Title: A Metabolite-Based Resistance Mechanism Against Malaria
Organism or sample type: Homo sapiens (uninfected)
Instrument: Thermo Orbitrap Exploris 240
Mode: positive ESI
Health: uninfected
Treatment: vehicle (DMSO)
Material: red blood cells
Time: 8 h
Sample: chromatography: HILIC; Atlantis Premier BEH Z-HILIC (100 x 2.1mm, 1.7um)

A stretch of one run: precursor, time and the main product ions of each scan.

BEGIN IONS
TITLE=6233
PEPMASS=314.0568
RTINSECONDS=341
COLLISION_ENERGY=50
54.896 94
59.477 99
94.860 99
154.396 95
204.207 92
274.557 100
END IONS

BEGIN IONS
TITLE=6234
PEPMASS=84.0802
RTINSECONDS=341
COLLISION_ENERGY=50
42.034 47
58.979 18
84.081 100
END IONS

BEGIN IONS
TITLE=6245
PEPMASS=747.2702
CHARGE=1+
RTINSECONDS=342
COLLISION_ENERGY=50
203.031 11
497.146 34
498.151 28
557.160 77
616.177 100
END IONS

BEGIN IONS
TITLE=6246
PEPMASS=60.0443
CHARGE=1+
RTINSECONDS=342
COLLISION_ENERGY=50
42.034 1
43.018 39
60.044 100
END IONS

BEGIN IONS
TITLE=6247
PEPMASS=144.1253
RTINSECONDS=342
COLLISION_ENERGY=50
58.065 100
84.081 79
102.055 12
144.126 9
END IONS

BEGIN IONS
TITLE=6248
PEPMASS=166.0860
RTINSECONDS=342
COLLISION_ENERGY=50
73.033 5
103.054 9
120.081 51
166.084 100
END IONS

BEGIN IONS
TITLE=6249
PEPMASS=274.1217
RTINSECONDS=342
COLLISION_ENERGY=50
55.366 73
88.183 59
103.676 65
109.644 65
139.032 100
181.965 61
END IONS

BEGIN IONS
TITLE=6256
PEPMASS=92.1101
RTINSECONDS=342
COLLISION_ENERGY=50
44.049 21
47.053 53
74.086 61
78.999 10
92.110 100
END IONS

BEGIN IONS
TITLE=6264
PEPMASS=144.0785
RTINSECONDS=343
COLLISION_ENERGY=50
58.065 100
72.081 7
84.081 72
102.055 14
END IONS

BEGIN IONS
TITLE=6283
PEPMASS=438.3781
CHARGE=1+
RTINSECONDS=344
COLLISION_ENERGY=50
73.190 74
89.060 100
93.645 81
105.765 80
125.229 75
240.373 66
254.400 77
END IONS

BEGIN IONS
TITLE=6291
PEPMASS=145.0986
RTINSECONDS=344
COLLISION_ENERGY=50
58.065 100
59.068 64
84.081 38
85.084 76
END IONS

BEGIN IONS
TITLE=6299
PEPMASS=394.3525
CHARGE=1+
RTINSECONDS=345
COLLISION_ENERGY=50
67.066 93
71.937 93
121.041 95
161.097 100
223.974 100
290.857 97
END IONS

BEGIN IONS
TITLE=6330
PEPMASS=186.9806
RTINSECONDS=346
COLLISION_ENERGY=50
51.048 71
56.050 100
64.994 74
88.023 86
END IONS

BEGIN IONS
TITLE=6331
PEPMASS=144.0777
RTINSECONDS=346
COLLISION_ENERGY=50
58.065 100
84.081 77
102.055 12
144.078 7
END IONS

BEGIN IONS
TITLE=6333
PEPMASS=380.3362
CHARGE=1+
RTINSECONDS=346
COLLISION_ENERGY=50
58.937 100
116.019 71
153.945 93
181.846 77
END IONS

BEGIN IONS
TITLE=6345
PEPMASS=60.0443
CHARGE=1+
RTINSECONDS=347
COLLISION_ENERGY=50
42.034 2
43.018 38
60.044 100
END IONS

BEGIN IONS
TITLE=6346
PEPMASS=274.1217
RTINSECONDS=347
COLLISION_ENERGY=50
54.136 62
92.439 62
95.060 77
103.305 70
126.379 65
139.033 100
169.781 69
181.745 76
256.484 69
END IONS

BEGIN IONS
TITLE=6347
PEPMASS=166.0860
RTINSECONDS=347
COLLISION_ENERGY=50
46.893 12
63.615 12
71.993 12
102.842 12
120.081 100
143.725 11
153.308 11
166.085 97
END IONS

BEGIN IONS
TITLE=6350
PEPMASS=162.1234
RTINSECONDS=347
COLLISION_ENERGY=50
48.288 73
54.174 85
70.322 100
77.275 84
91.157 95
150.903 99
END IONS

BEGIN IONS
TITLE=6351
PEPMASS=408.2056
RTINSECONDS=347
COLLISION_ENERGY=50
96.887 70
97.045 79
110.950 85
117.951 78
122.070 100
END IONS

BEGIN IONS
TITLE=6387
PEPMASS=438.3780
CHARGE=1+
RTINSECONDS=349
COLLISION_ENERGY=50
57.070 76
89.060 100
140.837 80
214.134 77
246.187 70
END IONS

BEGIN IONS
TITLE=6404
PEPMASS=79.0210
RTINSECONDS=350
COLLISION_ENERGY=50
63.998 26
79.021 100
END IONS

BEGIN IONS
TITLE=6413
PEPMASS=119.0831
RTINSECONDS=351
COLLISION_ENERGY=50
58.065 32
59.069 45
59.073 70
60.076 100
END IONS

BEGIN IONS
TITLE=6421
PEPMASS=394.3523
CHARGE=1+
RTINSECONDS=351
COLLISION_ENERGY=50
67.363 70
100.545 67
103.547 64
104.504 64
139.565 79
174.975 66
193.499 100
276.301 66
END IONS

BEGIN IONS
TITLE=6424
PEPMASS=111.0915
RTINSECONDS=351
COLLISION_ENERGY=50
70.065 18
111.092 100
END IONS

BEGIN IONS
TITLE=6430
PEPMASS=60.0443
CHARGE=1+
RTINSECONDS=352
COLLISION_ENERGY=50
42.034 3
43.018 35
60.044 100
END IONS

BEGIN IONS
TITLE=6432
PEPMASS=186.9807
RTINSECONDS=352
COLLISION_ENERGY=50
91.726 59
119.976 100
150.783 64
END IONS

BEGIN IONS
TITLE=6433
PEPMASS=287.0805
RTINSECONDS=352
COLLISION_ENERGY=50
59.073 27
81.070 35
97.005 37
144.102 100
177.067 77
180.081 36
208.259 28
END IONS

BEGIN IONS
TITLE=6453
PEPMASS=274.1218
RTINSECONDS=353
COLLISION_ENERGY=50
62.966 41
69.017 56
139.033 100
171.061 46
END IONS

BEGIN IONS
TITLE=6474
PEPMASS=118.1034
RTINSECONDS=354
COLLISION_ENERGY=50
58.065 47
59.073 100
END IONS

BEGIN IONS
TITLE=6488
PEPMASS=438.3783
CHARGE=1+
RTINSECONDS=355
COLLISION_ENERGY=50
58.001 77
89.060 100
133.085 75
157.896 82
258.297 63
END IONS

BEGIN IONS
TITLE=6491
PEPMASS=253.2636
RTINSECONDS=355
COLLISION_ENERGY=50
63.227 21
65.328 24
65.745 19
70.547 22
84.717 25
206.814 21
223.698 23
253.264 100
END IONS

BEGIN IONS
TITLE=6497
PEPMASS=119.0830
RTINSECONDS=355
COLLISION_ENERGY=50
58.065 34
59.069 43
59.073 71
60.076 100
END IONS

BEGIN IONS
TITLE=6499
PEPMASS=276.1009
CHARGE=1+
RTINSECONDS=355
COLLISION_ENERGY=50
59.073 17
99.880 14
141.012 31
200.085 100
END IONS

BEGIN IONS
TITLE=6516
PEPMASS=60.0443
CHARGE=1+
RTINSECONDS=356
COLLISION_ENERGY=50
42.034 3
43.018 36
60.044 100
END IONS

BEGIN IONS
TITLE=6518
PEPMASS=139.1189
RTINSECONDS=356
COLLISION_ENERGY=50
47.053 10
74.086 7
75.952 5
92.110 67
99.094 6
111.091 10
121.040 12
139.123 100
END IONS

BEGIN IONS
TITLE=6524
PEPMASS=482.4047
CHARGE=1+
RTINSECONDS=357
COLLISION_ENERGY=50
52.041 58
53.658 53
63.776 62
82.799 56
88.107 60
89.060 100
127.369 65
END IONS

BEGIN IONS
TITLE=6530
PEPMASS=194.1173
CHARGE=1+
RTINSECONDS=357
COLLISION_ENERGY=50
44.019 9
58.065 46
107.050 25
135.044 100
194.117 56
END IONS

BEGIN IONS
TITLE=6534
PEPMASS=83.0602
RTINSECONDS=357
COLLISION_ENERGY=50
42.034 100
83.060 22
END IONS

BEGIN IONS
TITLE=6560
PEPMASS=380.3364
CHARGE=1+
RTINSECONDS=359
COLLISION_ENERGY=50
50.548 81
55.782 79
56.598 88
60.541 93
62.693 77
63.536 74
66.967 83
74.307 76
81.802 75
96.710 100
137.423 84
199.478 84
206.609 100
355.648 80
END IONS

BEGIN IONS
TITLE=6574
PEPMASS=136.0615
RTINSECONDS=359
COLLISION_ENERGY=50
98.635 8
136.062 100
END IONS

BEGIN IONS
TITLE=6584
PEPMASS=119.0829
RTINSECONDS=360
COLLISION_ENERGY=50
58.065 36
59.069 45
59.073 64
60.076 100
END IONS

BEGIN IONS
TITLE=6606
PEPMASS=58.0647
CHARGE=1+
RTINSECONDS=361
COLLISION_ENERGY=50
42.034 5
43.018 100
END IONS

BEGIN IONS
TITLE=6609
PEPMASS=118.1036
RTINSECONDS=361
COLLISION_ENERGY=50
58.065 46
59.073 100
END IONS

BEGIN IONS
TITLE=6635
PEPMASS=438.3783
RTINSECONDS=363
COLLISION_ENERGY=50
136.028 100
153.949 91
249.254 91
412.118 91
END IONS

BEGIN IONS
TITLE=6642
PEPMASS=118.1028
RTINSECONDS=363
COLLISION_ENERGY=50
58.065 43
59.073 100
END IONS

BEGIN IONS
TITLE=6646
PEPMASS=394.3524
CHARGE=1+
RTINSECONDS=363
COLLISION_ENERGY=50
205.242 100
235.952 87
248.249 91
END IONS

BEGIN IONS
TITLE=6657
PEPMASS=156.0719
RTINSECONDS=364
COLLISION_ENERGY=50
60.057 100
63.017 63
74.097 30
74.108 8
99.907 9
107.066 20
109.063 48
112.053 29
130.063 23
138.049 25
156.070 11
END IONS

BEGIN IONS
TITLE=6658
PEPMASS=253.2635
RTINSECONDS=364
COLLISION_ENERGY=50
60.328 22
127.007 21
204.537 20
253.264 100
END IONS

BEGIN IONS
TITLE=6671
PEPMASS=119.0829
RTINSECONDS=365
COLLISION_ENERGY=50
58.065 35
59.069 43
59.073 70
60.070 13
60.076 100
END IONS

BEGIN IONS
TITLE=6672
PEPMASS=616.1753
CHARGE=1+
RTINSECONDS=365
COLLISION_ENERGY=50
482.120 12
483.126 20
497.142 53
498.150 75
557.163 79
616.176 100
END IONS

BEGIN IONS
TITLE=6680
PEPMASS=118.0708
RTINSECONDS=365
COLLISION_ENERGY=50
58.065 41
59.073 100
END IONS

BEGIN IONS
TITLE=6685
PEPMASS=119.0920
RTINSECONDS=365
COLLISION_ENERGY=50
58.065 5
59.069 6
59.073 8
60.076 13
119.090 100
END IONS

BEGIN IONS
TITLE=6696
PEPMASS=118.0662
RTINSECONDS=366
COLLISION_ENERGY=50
58.065 45
59.073 100
118.064 4
END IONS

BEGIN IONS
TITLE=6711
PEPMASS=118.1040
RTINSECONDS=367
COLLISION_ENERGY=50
58.065 48
59.073 100
END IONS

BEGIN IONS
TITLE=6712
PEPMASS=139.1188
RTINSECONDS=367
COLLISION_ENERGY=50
70.065 22
74.086 14
92.110 100
111.092 17
121.040 26
END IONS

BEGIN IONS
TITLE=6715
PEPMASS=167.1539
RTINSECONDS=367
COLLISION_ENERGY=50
46.877 38
48.818 30
48.836 33
48.905 34
167.154 100
END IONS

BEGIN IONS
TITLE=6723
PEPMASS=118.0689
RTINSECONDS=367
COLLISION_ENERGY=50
58.065 45
59.073 100
END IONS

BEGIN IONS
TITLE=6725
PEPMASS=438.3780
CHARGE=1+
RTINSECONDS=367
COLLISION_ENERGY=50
53.132 36
61.408 35
82.510 35
86.582 35
88.752 38
89.060 100
94.545 41
95.511 39
110.287 36
128.184 34
175.700 38
184.992 37
191.668 36
193.344 44
198.269 41
393.857 34
END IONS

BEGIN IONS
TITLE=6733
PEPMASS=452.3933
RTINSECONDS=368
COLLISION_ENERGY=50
53.874 92
78.883 88
106.117 93
179.457 100
END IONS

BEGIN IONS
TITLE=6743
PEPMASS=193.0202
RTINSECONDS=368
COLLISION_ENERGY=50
46.038 14
47.064 13
73.029 17
119.992 25
121.000 17
159.132 16
173.198 15
193.019 100
END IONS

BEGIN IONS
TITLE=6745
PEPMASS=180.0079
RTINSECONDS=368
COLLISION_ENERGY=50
101.069 19
119.992 37
120.995 34
144.189 24
180.008 100
END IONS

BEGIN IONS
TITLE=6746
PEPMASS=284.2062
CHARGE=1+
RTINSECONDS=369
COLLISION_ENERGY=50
66.726 100
66.976 79
67.236 88
87.067 69
134.165 99
END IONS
